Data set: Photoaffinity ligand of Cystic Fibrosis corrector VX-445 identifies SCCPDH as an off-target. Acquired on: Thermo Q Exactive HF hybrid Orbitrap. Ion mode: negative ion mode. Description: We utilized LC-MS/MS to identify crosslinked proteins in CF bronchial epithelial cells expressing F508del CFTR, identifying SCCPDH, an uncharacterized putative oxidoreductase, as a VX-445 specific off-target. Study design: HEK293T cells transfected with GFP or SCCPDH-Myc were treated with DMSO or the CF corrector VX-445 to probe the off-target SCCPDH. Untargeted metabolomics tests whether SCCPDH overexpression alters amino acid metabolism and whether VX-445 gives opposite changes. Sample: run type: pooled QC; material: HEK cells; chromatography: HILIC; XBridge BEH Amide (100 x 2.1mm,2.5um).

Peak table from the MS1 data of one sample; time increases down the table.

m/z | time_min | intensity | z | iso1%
465.304 | 1.22 | 3.8e4 | - | -
408.993 | 1.22 | 3.6e4 | - | -
581.282 | 1.22 | 3.5e4 | - | -
431.193 | 1.22 | 3.2e4 | - | -
257.006 | 1.22 | 3.2e4 | - | -
321.210 | 1.22 | 3.1e4 | - | -
369.087 | 1.22 | 3.1e4 | - | -
598.082 | 1.22 | 3.0e4 | - | -
269.212 | 1.23 | 1.0e5 | - | -
659.119 | 1.23 | 8.9e4 | 1 | 48
523.062 | 1.23 | 8.6e4 | 1 | 46
495.049 | 1.23 | 7.3e4 | 1 | 28
465.075 | 1.23 | 7.3e4 | - | -
553.036 | 1.23 | 6.7e4 | 1 | 42
227.004 | 1.23 | 6.5e4 | - | -
553.251 | 1.23 | 5.9e4 | - | -
450.044 | 1.23 | 5.1e4 | - | -
155.143 | 1.23 | 4.9e4 | - | -
283.264 | 1.23 | 4.6e4 | - | -
255.197 | 1.23 | 4.3e4 | - | -
286.065 | 1.23 | 4.0e4 | - | -
528.071 | 1.23 | 3.5e4 | - | -
255.233 | 1.23 | 3.4e4 | - | -
475.022 | 1.23 | 3.1e4 | - | -
357.014 | 1.24 | 1.7e5 | 1 | 29
299.259 | 1.24 | 1.5e5 | - | -
309.174 | 1.24 | 1.3e5 | - | -
585.099 | 1.24 | 1.3e5 | 1 | 41
226.006 | 1.24 | 8.8e4 | - | -
316.057 | 1.24 | 7.1e4 | - | -
479.017 | 1.24 | 6.4e4 | - | -
347.029 | 1.24 | 5.3e4 | - | -
337.206 | 1.24 | 4.6e4 | - | -
571.047 | 1.24 | 4.5e4 | - | -
579.070 | 1.24 | 4.5e4 | - | -
283.080 | 1.24 | 3.9e4 | - | -
207.139 | 1.24 | 3.6e4 | - | -
593.282 | 1.24 | 3.4e4 | - | -
451.060 | 1.24 | 3.3e4 | - | -
381.231 | 1.24 | 3.2e4 | - | -
